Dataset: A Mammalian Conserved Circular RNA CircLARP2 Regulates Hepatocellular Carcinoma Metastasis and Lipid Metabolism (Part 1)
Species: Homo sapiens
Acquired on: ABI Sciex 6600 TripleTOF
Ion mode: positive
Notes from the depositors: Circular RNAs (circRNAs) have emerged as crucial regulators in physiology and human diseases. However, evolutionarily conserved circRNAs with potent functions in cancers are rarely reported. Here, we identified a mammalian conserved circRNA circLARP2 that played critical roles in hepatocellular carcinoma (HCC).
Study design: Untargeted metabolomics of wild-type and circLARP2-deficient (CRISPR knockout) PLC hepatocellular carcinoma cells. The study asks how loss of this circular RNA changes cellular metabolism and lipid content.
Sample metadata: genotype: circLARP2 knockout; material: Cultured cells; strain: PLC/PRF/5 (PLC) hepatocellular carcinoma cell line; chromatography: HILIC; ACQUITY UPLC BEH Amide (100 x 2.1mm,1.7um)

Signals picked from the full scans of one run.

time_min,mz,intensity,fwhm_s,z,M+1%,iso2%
5.49,718.946,2.8e3,9,-,-,-
5.49,914.896,2.8e3,4,-,-,-
5.49,390.931,2.7e3,6,-,-,-
5.49,468.943,2.6e3,5,-,-,-
5.49,669.957,2.5e3,5,-,-,-
5.49,242.959,2.4e3,5,-,-,-
5.49,628.953,2.4e3,8,-,-,-
5.49,587.952,2.3e3,5,-,-,-
5.49,345.016,2.1e3,7,-,-,-
5.50,562.925,1.4e4,5,-,-,-
5.50,192.099,1.2e4,5,-,-,-
5.50,509.943,6.1e3,5,2,45,-
5.50,414.951,5.8e3,5,-,-,-
5.50,603.931,5.3e3,3,-,-,-
5.50,832.897,5.1e3,5,-,-,-
5.50,308.930,5.0e3,5,-,-,-
5.50,564.001,4.7e3,3,-,-,-
5.50,317.996,4.3e3,3,-,-,-
5.50,750.895,4.1e3,5,-,-,-
5.50,668.888,4.1e3,4,-,-,-
5.50,291.098,3.9e3,4,-,-,-
5.50,554.936,3.8e3,3,-,-,-
5.50,660.958,3.6e3,7,-,-,-
5.50,615.908,2.8e3,4,-,-,-
5.50,482.000,2.8e3,3,-,-,-
5.50,996.899,2.7e3,4,-,-,-
5.50,722.936,2.0e3,3,-,-,-
5.50,464.947,2.0e3,5,-,-,-
5.51,144.926,5.5e3,7,-,-,-
5.51,478.001,2.9e3,3,-,-,-
5.51,586.045,2.9e3,3,-,-,-
5.51,153.989,2.3e3,3,-,-,-
5.52,602.083,1.8e4,2,-,-,-
5.52,216.020,1.5e4,3,-,-,-
5.52,485.989,1.1e4,3,-,-,-
5.52,313.997,1.0e4,2,-,-,-
5.52,338.981,4.8e3,3,-,-,-
5.52,170.115,3.2e3,7,-,-,-
5.52,301.141,2.0e3,14,-,-,-
5.54,234.998,1.9e4,6,-,-,-
5.54,256.013,1.8e4,4,-,-,-
5.54,520.082,1.6e4,4,-,-,-
5.54,491.052,1.2e4,3,-,-,-
5.54,409.055,1.1e4,5,-,-,-
5.54,149.991,8.6e3,5,-,-,-
5.54,882.194,7.6e3,2,-,-,-
5.54,450.009,5.9e3,2,-,-,-
5.54,380.024,5.3e3,4,-,-,-
5.54,174.010,5.2e3,4,-,-,-
5.54,279.974,4.6e3,3,-,-,-
5.54,565.084,2.8e3,5,-,-,-
5.54,560.071,2.6e3,5,-,-,-
5.54,848.102,2.3e3,3,-,-,-
5.54,239.981,2.0e3,5,-,-,-
5.55,438.080,2.0e4,3,-,-,-
5.55,372.049,2.0e4,3,-,-,-
5.55,479.038,1.4e4,3,-,-,-
5.55,684.099,9.9e3,3,-,-,-
5.55,771.162,9.1e3,3,-,-,-
5.55,742.142,8.5e3,3,-,-,-
5.55,389.988,5.3e3,3,-,-,-
5.55,906.155,5.2e3,3,-,-,-
5.55,801.194,5.0e3,2,-,-,-
5.55,213.014,4.6e3,4,-,-,-
5.55,747.154,4.6e3,5,-,-,-
5.55,589.100,4.6e3,4,-,-,-
5.55,391.003,4.2e3,4,-,-,-
5.55,261.021,4.0e3,4,-,-,-
5.55,502.028,3.7e3,3,-,-,-
5.55,97.027,3.3e3,4,-,-,-
5.55,612.043,3.1e3,3,-,-,-
5.55,613.058,2.9e3,3,-,-,-
5.55,374.046,2.6e3,3,-,-,-
5.55,119.009,2.5e3,4,-,-,-
5.55,142.948,2.0e3,3,-,-,-
5.56,773.205,1.7e4,3,1,26,-
5.56,618.127,8.8e3,3,-,-,-
5.56,414.069,8.7e3,3,-,-,-
5.56,842.208,7.4e3,5,-,-,-
5.56,302.061,4.6e3,4,-,-,-
5.56,678.149,4.4e3,3,-,-,-
5.56,636.126,4.2e3,3,-,-,-
5.56,673.134,3.4e3,5,-,-,-
5.56,301.013,2.7e3,4,-,-,-
5.56,508.101,2.2e3,3,-,-,-
5.58,704.195,1.7e4,4,-,-,-
5.58,746.218,1.6e4,2,-,-,-
5.58,399.098,1.3e4,5,-,-,-
5.58,591.126,6.4e3,5,1,19,-
5.58,762.192,4.9e3,2,-,-,-
5.58,702.153,4.8e3,5,-,-,-
5.58,410.028,4.6e3,4,-,-,-
5.58,388.047,4.3e3,4,-,-,-
5.58,562.105,3.5e3,3,-,-,-
5.58,744.174,3.2e3,4,-,-,-
5.58,521.054,3.0e3,4,-,-,-
5.59,369.069,1.0e4,8,1,15,-
5.59,420.076,8.6e3,6,-,-,-
5.59,480.097,6.3e3,7,1,37,-
5.59,504.061,5.4e3,6,-,-,-
